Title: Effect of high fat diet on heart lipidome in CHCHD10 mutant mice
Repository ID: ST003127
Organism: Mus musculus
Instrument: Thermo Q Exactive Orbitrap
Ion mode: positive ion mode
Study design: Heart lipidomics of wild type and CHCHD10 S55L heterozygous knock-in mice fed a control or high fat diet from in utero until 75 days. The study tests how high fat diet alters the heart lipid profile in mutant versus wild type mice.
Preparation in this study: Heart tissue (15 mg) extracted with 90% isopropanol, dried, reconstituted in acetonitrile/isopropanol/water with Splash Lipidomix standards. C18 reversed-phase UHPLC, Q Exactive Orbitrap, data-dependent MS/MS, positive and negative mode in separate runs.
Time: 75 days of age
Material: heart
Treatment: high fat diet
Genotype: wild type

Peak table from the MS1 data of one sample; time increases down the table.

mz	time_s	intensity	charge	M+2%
877.8042	1375	4.9e5	1	-
852.5155	1375	4.6e5	-	-
526.4307	1375	2.4e5	-	-
684.6129	1376	2.0e6	1	-
664.6594	1376	2.0e6	1	-
646.6480	1376	1.2e6	1	-
696.6855	1376	1.0e6	1	-
653.5486	1376	9.5e5	1	-
892.7207	1376	9.3e5	1	32
636.5537	1376	9.2e5	-	-
708.6479	1376	4.1e5	-	-
736.6437	1377	5.2e6	1	16
1068.3482	1377	4.5e6	1	99
710.6287	1377	3.2e6	1	17
615.5340	1377	1.4e6	1	-
1004.8035	1377	1.1e6	-	-
782.6438	1377	9.9e5	1	-
888.7077	1377	8.8e5	1	-
1034.8125	1377	6.9e5	1	-
338.3411	1377	6.8e5	-	-
551.5035	1377	5.4e5	-	-
713.6431	1377	5.1e5	-	-
941.7946	1377	4.5e5	1	-
962.8342	1377	4.0e5	-	-
937.8221	1377	4.0e5	-	-
737.0573	1377	3.9e5	-	-
609.5238	1377	3.2e5	-	-
584.5604	1377	3.1e5	-	-
965.7972	1377	3.1e5	1	-
736.0605	1377	2.8e5	-	-
820.7368	1377	2.7e5	-	-
762.6598	1379	4.7e6	1	15
838.6916	1379	1.3e6	-	-
1030.8147	1379	8.0e5	1	-
862.6927	1379	7.7e5	1	-
973.8608	1379	7.3e5	1	-
811.7211	1379	7.2e5	-	-
662.9468	1379	6.8e5	1	-
829.6944	1379	6.2e5	-	-
838.7439	1379	5.9e5	1	-
958.8451	1379	5.6e5	-	-
549.4871	1379	5.3e5	-	-
969.8353	1379	5.0e5	-	-
984.8598	1379	4.1e5	1	-
632.5275	1379	3.8e5	-	-
704.6550	1379	2.6e5	-	-
570.4566	1379	2.5e5	-	-
871.7361	1380	2.7e6	1	-
836.7314	1380	2.2e6	-	-
866.7786	1380	1.1e6	1	-
578.5223	1380	9.2e5	-	-
845.7212	1380	6.7e5	1	-
990.7552	1380	6.6e5	-	-
939.7821	1380	6.0e5	-	-
944.8253	1380	5.7e5	1	-
893.7975	1381	2.5e6	1	-
809.4912	1381	1.9e6	-	-
1042.8198	1381	1.5e6	-	-
883.7725	1381	1.4e6	-	-
857.7565	1381	1.1e6	-	-
940.7375	1381	1.0e6	1	-
269.2258	1381	8.2e5	-	-
998.8744	1381	7.1e5	1	-
980.8040	1381	5.6e5	-	-
575.5029	1382	4.8e6	1	-
889.7679	1382	3.4e6	-	-
687.5331	1382	1.3e6	-	-
696.6499	1382	1.3e6	-	-
545.5082	1383	3.8e6	-	-
495.3465	1383	3.5e6	1	-
919.8138	1383	2.8e6	1	-
589.4251	1383	2.8e6	1	-
313.2886	1383	2.6e6	-	-
823.6580	1383	2.5e6	1	-
781.6124	1383	2.4e6	-	-
463.4292	1383	2.3e6	-	-
796.5692	1383	2.0e6	-	-
355.3354	1383	1.7e6	-	-
837.7353	1383	1.6e6	-	-
810.7176	1383	1.6e6	-	-
273.2573	1383	1.6e6	-	-
531.4922	1383	1.3e6	-	-
527.3728	1383	6.1e5	-	-
327.3043	1385	5.3e6	1	-
629.5494	1385	4.9e6	1	-
599.5534	1385	4.8e6	1	-
507.3465	1385	4.5e6	1	-
331.1900	1385	4.4e6	1	-
575.4087	1385	4.3e6	1	-
617.4554	1385	4.3e6	1	-
631.4710	1385	3.8e6	1	-
413.2680	1385	2.6e6	-	-
427.2840	1385	2.3e6	-	-
585.5392	1385	2.3e6	1	-
643.4724	1385	2.2e6	-	-
537.3940	1385	1.8e6	-	-
353.3200	1385	1.6e6	-	-
381.2420	1385	1.6e6	-	-
355.2265	1385	1.5e6	-	-
611.5546	1385	1.5e6	1	-
